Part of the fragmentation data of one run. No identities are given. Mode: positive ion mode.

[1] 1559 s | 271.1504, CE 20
peak_mz            RelativeIntensity
-------------------------------------
41.950             13
45.033             70
58.040             13
77.923             13
104.948            51
132.903            100
168.953            47
254.244            46
268.877            13

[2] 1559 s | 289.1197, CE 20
peak_mz            RelativeIntensity
-------------------------------------
42.956             16
45.954             16
55.932             67
69.033             100
118.979            16
160.908            60
202.935            16
275.995            16
289.120            60

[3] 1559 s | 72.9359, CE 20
peak_mz            RelativeIntensity
-------------------------------------
43.118             100
46.734             100
50.944             100

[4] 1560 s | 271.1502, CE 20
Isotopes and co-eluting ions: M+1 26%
peak_mz            RelativeIntensity
-------------------------------------
45.032             78
63.961             13
90.900             28
134.897            54
165.088            72
174.989            100
197.131            63
210.943            60
230.981            42
254.247            43

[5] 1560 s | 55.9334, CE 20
peak_mz            RelativeIntensity
-------------------------------------
43.726             10
52.353             10
55.934             100

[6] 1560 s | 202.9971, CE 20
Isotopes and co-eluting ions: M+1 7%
peak_mz            RelativeIntensity
-------------------------------------
46.063             100
54.886             13
55.934             63
96.805             13
108.155            13
136.953            39
140.320            13
156.224            13
190.315            13
190.363            13

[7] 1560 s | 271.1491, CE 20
peak_mz            RelativeIntensity
-------------------------------------
43.053             74
90.946             69
127.110            29
130.976            56
132.901            56
139.025            13
151.189            13
155.094            13
230.289            13
254.245            100

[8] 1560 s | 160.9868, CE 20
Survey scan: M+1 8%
peak_mz            RelativeIntensity
-------------------------------------
53.038             100
55.935             40
75.075             21
119.130            21

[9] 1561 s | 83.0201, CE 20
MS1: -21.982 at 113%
peak_mz            RelativeIntensity
-------------------------------------
43.607             25
47.834             25
55.530             25
56.964             100
57.345             25
59.824             25
61.558             25
61.649             25
62.600             25
77.314             25

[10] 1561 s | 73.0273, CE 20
peak_mz            RelativeIntensity
-------------------------------------
43.792             12
55.934             100
57.222             12
58.954             12
60.940             12
70.577             12

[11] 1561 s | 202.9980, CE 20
peak_mz            RelativeIntensity
-------------------------------------
56.056             25
56.942             78
109.095            25
144.070            100
190.016            25

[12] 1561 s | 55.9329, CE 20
peak_mz            RelativeIntensity
-------------------------------------
43.984             18
45.508             18
49.068             18
55.933             100

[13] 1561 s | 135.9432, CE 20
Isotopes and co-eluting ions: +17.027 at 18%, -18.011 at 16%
peak_mz            RelativeIntensity
-------------------------------------
40.901             14
41.105             14
42.139             14
45.226             14
48.491             14
52.217             14
60.825             14
62.362             14
62.989             100
66.820             14

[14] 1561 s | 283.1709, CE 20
peak_mz            RelativeIntensity
-------------------------------------
43.054             12
44.013             15
45.033             100
55.053             37
85.100             16
158.929            11
175.108            10
198.984            8

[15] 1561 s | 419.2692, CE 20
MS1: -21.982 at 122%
peak_mz            RelativeIntensity
-------------------------------------
55.952             8
152.925            8
233.103            8
264.909            21
269.929            8
272.284            8
344.873            30
350.668            8
354.205            8
419.270            100

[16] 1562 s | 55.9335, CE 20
peak_mz            RelativeIntensity
-------------------------------------
47.590             24
48.350             24
55.934             100

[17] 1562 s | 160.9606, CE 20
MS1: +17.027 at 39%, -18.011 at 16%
peak_mz            RelativeIntensity
-------------------------------------
53.242             26
56.942             100
68.306             26
69.193             26
69.632             26
75.817             26
105.449            26
120.396            26
134.927            26
139.184            29

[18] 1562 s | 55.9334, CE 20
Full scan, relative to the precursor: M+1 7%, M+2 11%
peak_mz            RelativeIntensity
-------------------------------------
40.874             100
44.553             100
49.837             100

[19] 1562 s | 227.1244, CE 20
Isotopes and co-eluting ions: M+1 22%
peak_mz            RelativeIntensity
-------------------------------------
53.038             100
61.039             74
82.118             17
133.946            17
174.982            83
222.980            17

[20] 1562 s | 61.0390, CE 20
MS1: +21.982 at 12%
peak_mz            RelativeIntensity
-------------------------------------
46.804             100

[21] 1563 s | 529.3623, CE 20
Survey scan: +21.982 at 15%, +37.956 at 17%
peak_mz            RelativeIntensity
-------------------------------------
125.034            16
125.120            16
147.078            100
207.916            16
291.225            30
294.241            16
303.175            16
359.207            68
380.349            16
494.895            71

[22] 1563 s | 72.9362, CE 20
peak_mz            RelativeIntensity
-------------------------------------
40.551             21
42.668             21
51.409             21
55.933             100

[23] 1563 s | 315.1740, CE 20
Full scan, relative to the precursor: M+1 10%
peak_mz            RelativeIntensity
-------------------------------------
43.058             100
55.054             90
95.032             15
96.941             16
100.070            15
121.061            71
122.961            15
178.919            54
196.965            33
245.952            57

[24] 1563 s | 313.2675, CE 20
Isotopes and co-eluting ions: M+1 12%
peak_mz            RelativeIntensity
-------------------------------------
46.039             100
53.056             13
59.048             63
62.969             13
187.053            49
202.987            13
237.932            13
286.219            13

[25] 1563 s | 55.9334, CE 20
peak_mz            RelativeIntensity
-------------------------------------
44.958             11
48.272             11
52.864             11
55.933             100

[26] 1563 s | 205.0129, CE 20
peak_mz            RelativeIntensity
-------------------------------------
43.053             10
49.952             7
55.933             55
76.032             23
91.023             100
116.970            44
117.901            7
128.114            7
143.964            7
182.870            7

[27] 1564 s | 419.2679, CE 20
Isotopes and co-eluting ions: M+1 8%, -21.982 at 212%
peak_mz            RelativeIntensity
-------------------------------------
100.039            17
164.068            17
201.181            17
234.025            17
239.014            100
252.855            17
268.032            17
290.238            17
312.293            52
419.272            98

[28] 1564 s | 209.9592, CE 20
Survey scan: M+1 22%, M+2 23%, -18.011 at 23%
peak_mz            RelativeIntensity
-------------------------------------
42.692             23
47.842             23
54.606             23
64.535             23
66.846             23
69.509             23
80.610             23
87.434             23
103.447            23
155.151            100

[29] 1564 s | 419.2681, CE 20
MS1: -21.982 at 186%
peak_mz            RelativeIntensity
-------------------------------------
53.902             8
107.059            8
111.967            46
131.989            8
258.020            8
294.165            8
312.931            31
316.993            26
399.055            44
419.271            100

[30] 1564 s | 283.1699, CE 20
peak_mz            RelativeIntensity
-------------------------------------
41.037             60
43.017             23
43.053             71
45.034             100
67.058             20
83.049             24
100.074            21
111.079            21
125.032            24
133.082            34

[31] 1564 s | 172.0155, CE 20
peak_mz            RelativeIntensity
-------------------------------------
69.068             100
75.599             17
76.520             17
84.078             17
109.730            17
114.832            17
118.636            17
122.683            17
125.752            17
135.523            17

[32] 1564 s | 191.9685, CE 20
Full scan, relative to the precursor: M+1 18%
peak_mz            RelativeIntensity
-------------------------------------
64.081             20
70.943             100
71.034             20
112.060            20
122.836            20
134.963            22
136.182            20
165.156            76

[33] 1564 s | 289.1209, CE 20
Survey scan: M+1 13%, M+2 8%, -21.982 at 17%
peak_mz            RelativeIntensity
-------------------------------------
55.074             35
56.963             100
64.018             35
71.066             35
103.960            35
122.947            35
150.139            35
167.081            35
176.109            35
220.983            35

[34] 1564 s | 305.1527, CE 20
peak_mz            RelativeIntensity
-------------------------------------
43.016             91
69.926             16
93.968             16
130.910            16
131.091            16
131.919            50
147.022            100
148.918            31
205.993            90
305.157            45

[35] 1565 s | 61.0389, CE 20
peak_mz            RelativeIntensity
-------------------------------------
48.497             100
59.341             100

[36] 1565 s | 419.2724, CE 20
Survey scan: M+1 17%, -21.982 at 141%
peak_mz            RelativeIntensity
-------------------------------------
57.069             55
106.011            11
108.008            11
118.917            43
131.109            11
137.121            11
143.187            11
186.969            82
311.286            46
419.271            100

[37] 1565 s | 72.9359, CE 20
peak_mz            RelativeIntensity
-------------------------------------
40.802             14
43.917             14
51.484             14
53.166             14
53.672             14
55.934             100
61.651             14
69.095             14

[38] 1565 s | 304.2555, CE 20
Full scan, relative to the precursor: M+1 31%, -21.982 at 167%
peak_mz            RelativeIntensity
-------------------------------------
55.053             100
69.978             16
82.047             16
160.138            16
210.996            16
211.864            79
252.983            16
275.765            16

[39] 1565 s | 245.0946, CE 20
peak_mz            RelativeIntensity
-------------------------------------
41.038             83
61.039             73
116.089            19
145.094            19
149.816            19
155.059            19
160.938            19
185.057            19
242.061            21
245.098            100

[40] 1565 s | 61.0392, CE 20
peak_mz            RelativeIntensity
-------------------------------------
43.983             100

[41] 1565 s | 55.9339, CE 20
peak_mz            RelativeIntensity
-------------------------------------
55.755             100

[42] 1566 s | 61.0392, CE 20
peak_mz            RelativeIntensity
-------------------------------------
40.583             100
47.736             100
49.087             100
55.277             100

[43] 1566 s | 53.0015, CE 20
peak_mz            RelativeIntensity
-------------------------------------
40.369             100
41.033             100
41.915             100
49.412             100

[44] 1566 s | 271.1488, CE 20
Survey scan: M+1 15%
peak_mz            RelativeIntensity
-------------------------------------
51.022             52
55.933             100
60.993             54
67.053             66
116.988            11
139.845            11
152.009            81
152.040            11
161.909            49
173.807            11

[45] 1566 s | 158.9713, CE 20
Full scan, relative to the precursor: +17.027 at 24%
peak_mz            RelativeIntensity
-------------------------------------
42.307             27
44.662             27
48.751             27
55.934             100
63.489             27
70.958             33
79.619             27
89.587             27
92.984             27
104.679            27

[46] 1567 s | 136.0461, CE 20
peak_mz            RelativeIntensity
-------------------------------------
43.055             26
50.957             26
55.932             100
110.099            26
130.075            26

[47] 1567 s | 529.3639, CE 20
peak_mz            RelativeIntensity
-------------------------------------
101.038            12
109.046            12
133.042            26
137.167            12
139.073            12
165.088            50
233.856            58
271.148            15
291.231            100
441.320            32

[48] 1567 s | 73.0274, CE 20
peak_mz            RelativeIntensity
-------------------------------------
45.797             100
49.881             100
64.061             100

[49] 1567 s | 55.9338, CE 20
peak_mz            RelativeIntensity
-------------------------------------
40.619             11
41.828             11
55.933             100

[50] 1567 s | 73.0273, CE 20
peak_mz            RelativeIntensity
-------------------------------------
40.080             26
40.391             26
43.119             26
44.284             26
50.015             26
55.721             26
55.932             100

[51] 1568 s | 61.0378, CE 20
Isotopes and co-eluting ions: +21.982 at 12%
peak_mz            RelativeIntensity
-------------------------------------
47.662             100
50.410             100

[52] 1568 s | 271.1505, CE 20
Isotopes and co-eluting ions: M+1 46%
peak_mz            RelativeIntensity
-------------------------------------
43.992             13
45.032             61
53.010             13
57.072             85
73.026             100
132.901            66
194.966            48
251.198            13
254.244            57
255.251            51

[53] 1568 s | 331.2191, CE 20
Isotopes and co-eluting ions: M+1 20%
peak_mz            RelativeIntensity
-------------------------------------
41.037             41
55.934             41
67.054             41
71.083             53
71.090             93
88.949             41
105.957            51
134.936            48
181.922            41
331.217            100

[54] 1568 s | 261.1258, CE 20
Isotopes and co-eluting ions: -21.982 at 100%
peak_mz            RelativeIntensity
-------------------------------------
71.957             16
76.026             15
112.965            100
177.134            15
227.929            15
229.908            15
249.845            15
259.213            15
261.127            90

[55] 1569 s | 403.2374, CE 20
peak_mz            RelativeIntensity
-------------------------------------
47.055             9
57.970             9
111.940            9
160.082            9
165.128            9
188.149            9
218.146            9
223.095            9
364.182            30
403.240            100

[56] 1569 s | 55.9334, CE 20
peak_mz            RelativeIntensity
-------------------------------------
45.812             27
46.221             27
55.933             100

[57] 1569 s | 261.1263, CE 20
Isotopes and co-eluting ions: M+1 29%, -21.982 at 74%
peak_mz            RelativeIntensity
-------------------------------------
53.024             19
89.906             19
106.125            19
130.089            19
214.835            19
220.901            100
225.091            19
240.240            19
249.825            19
261.127            54

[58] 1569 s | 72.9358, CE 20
peak_mz            RelativeIntensity
-------------------------------------
42.758             100
55.268             100
60.950             100

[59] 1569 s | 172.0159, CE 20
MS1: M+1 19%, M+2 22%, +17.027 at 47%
peak_mz            RelativeIntensity
-------------------------------------
62.015             100
106.008            100
130.919            100
138.895            100

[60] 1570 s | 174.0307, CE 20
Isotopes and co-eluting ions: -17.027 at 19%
peak_mz            RelativeIntensity
-------------------------------------
66.069             100
67.880             100
98.113             100
109.098            100
155.863            100
166.116            100

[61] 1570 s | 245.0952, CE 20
peak_mz            RelativeIntensity
-------------------------------------
41.038             100
51.396             19
58.530             19
64.484             19
66.315             19
75.905             19
87.620             19
110.561            19
156.707            19
168.849            19

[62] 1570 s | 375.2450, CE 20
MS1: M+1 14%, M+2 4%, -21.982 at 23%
peak_mz            RelativeIntensity
-------------------------------------
140.980            13
140.996            3
158.062            9
177.031            7
183.983            16
249.899            11
285.781            6
297.014            6
316.884            10
375.245            100

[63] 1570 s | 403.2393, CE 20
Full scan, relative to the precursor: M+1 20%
peak_mz            RelativeIntensity
-------------------------------------
56.961             22
86.096             100
109.941            22
115.156            22
161.997            22
171.149            22
229.908            22
239.851            22
266.162            22
403.237            62

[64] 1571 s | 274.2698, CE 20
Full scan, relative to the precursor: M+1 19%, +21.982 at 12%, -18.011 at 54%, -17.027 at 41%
peak_mz            RelativeIntensity
-------------------------------------
57.069             87
95.867             13
120.952            52
143.857            45
146.965            81
158.974            100
195.251            13
197.772            13
211.092            13
274.269            93

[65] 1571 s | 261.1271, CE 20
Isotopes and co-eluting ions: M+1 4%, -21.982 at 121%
peak_mz            RelativeIntensity
-------------------------------------
57.069             62
72.936             59
85.015             11
123.117            78
134.892            11
169.867            23
212.262            11
214.245            11
217.986            63
261.126            100

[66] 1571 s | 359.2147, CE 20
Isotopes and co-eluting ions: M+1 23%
peak_mz            RelativeIntensity
-------------------------------------
42.997             19
71.085             100
116.866            19
117.029            19
133.909            83
165.899            21
206.019            62
219.281            19
236.980            19
237.830            19

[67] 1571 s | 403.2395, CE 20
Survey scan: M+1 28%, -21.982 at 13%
peak_mz            RelativeIntensity
-------------------------------------
45.032             35
164.003            15
175.802            15
191.879            42
209.979            15
236.030            15
267.703            15
284.181            15
296.781            15
403.235            100

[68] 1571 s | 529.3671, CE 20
peak_mz            RelativeIntensity
-------------------------------------
45.033             100
97.934             20
143.904            20
156.916            20
160.166            20
181.906            20
196.926            51
315.174            84
418.893            51
426.873            56

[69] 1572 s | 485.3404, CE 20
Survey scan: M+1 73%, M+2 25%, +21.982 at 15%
peak_mz            RelativeIntensity
-------------------------------------
45.033             100
45.040             29
93.068             16
128.153            14
133.084            21
230.005            14
236.931            17
256.901            22
355.790            13
381.958            17

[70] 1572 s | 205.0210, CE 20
peak_mz            RelativeIntensity
-------------------------------------
157.878            100
161.925            100
194.058            100
196.029            100

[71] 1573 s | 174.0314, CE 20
peak_mz            RelativeIntensity
-------------------------------------
54.019             20
72.985             100
90.004             20
98.046             20
122.850            20

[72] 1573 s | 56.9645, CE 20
peak_mz            RelativeIntensity
-------------------------------------
55.934             100

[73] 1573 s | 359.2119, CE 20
peak_mz            RelativeIntensity
-------------------------------------
43.053             80
58.074             100
63.971             15
79.892             15
203.848            85
258.975            65
328.741            35
328.764            35
354.013            17
359.210            43

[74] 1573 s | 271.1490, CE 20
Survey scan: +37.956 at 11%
peak_mz            RelativeIntensity
-------------------------------------
42.033             55
52.072             11
65.939             11
80.947             100
121.073            11
132.900            80
141.920            11
151.173            11
212.948            35
213.990            29

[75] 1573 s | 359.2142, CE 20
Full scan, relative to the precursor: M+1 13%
peak_mz            RelativeIntensity
-------------------------------------
81.073             19
92.996             19
94.090             19
100.905            19
122.906            19
146.077            19
148.921            55
166.931            100
168.853            19
359.213            32

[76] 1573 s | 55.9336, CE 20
peak_mz            RelativeIntensity
-------------------------------------
55.934             100

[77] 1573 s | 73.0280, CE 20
peak_mz            RelativeIntensity
-------------------------------------
40.071             26
40.144             26
47.253             26
51.484             26
53.056             26
55.937             100
57.229             26
62.401             26
70.837             26

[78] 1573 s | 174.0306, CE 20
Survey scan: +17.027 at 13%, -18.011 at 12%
peak_mz            RelativeIntensity
-------------------------------------
53.047             100
81.062             100
122.993            100
144.871            100
155.061            100

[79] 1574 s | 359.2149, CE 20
peak_mz            RelativeIntensity
-------------------------------------
41.038             100
45.031             64
53.964             10
60.020             10
61.041             53
128.166            10
148.158            10
178.807            10
247.136            16
341.280            40

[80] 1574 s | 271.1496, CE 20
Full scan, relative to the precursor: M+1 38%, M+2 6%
peak_mz            RelativeIntensity
-------------------------------------
43.919             12
45.033             100
53.037             72
102.946            46
130.976            79
178.908            51
192.933            32
218.862            51
226.025            50
229.984            68

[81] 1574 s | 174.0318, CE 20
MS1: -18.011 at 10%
peak_mz            RelativeIntensity
-------------------------------------
41.039             98
43.917             18
44.923             18
70.013             18
87.029             18
100.086            18
107.129            18
128.048            100
150.969            18
171.984            18

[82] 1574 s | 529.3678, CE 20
peak_mz            RelativeIntensity
-------------------------------------
43.959             15
50.050             15
58.964             15
93.068             66
115.976            50
123.841            15
133.084            69
156.944            44
181.961            63
388.844            100

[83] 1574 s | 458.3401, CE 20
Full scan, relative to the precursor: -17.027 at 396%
peak_mz            RelativeIntensity
-------------------------------------
46.042             15
67.095             15
121.065            100
121.970            15
172.021            15
181.063            15
222.003            54
291.226            84
315.185            46
321.766            51

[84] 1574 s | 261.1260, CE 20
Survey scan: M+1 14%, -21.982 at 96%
peak_mz            RelativeIntensity
-------------------------------------
116.089            6
141.041            37
154.031            6
164.967            6
181.923            6
184.024            33
185.130            6
193.872            26
207.135            18
261.126            100

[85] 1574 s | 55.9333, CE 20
peak_mz            RelativeIntensity
-------------------------------------
43.007             14
45.584             14
55.934             100

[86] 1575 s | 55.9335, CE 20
peak_mz            RelativeIntensity
-------------------------------------
50.845             17
54.346             17
55.933             100

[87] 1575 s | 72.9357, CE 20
peak_mz            RelativeIntensity
-------------------------------------
45.066             24
72.936             100

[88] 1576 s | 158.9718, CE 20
peak_mz            RelativeIntensity
-------------------------------------
56.941             100
56.964             38
70.957             39
79.037             7
83.078             7
99.985             7
156.016            7

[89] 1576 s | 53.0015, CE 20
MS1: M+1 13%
peak_mz            RelativeIntensity
-------------------------------------
49.024             100

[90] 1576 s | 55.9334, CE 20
peak_mz            RelativeIntensity
-------------------------------------
41.364             9
45.891             9
49.279             9
52.800             9
55.933             100

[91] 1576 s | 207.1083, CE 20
peak_mz            RelativeIntensity
-------------------------------------
83.943             20
91.859             20
108.050            20
117.009            91
133.049            20
156.932            20
159.145            20
178.919            100
193.901            20

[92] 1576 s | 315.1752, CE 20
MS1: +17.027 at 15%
peak_mz            RelativeIntensity
-------------------------------------
96.991             16
121.064            59
135.055            16
149.047            16
152.920            78
167.913            100
209.956            52
259.007            41
262.997            16
302.090            16

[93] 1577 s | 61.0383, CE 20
peak_mz            RelativeIntensity
-------------------------------------
53.596             100
57.458             100

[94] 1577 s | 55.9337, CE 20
peak_mz            RelativeIntensity
-------------------------------------
41.730             11
52.208             12
55.934             100

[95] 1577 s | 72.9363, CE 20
peak_mz            RelativeIntensity
-------------------------------------
53.386             28
55.933             100
67.023             28
68.356             28

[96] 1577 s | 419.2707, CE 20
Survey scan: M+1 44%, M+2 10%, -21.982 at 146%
peak_mz            RelativeIntensity
-------------------------------------
51.999             15
56.059             72
71.898             15
108.877            15
142.175            15
263.159            20
270.829            100
326.889            36
377.926            46
419.266            43

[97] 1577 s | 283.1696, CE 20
peak_mz            RelativeIntensity
-------------------------------------
43.054             10
45.033             100
55.055             22
57.069             12
69.069             21
89.056             14
105.017            14
138.964            10
163.973            16
229.953            12

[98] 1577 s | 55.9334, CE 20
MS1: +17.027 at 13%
peak_mz            RelativeIntensity
-------------------------------------
41.325             100
41.503             100
41.680             100
49.154             100

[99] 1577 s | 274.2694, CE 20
peak_mz            RelativeIntensity
-------------------------------------
44.019             24
66.954             24
86.023             24
90.942             38
93.069             24
102.948            84
143.053            78
156.975            95
165.812            24
212.995            100

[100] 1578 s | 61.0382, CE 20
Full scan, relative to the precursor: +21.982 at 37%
peak_mz            RelativeIntensity
-------------------------------------
40.991             100
41.267             100
49.418             100
51.938             100

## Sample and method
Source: Homo sapiens
Mass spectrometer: Bruker TIMS tof MS
Sample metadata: extract: untreated raw urine; material: urine; chromatography: Reversed phase; Bruker Intensity Solo 1.8 C18-2 (2.1 × 100 mm 1.8 μm 90 Å); factor: Metabolite peak Area; sample source: Urine
Project: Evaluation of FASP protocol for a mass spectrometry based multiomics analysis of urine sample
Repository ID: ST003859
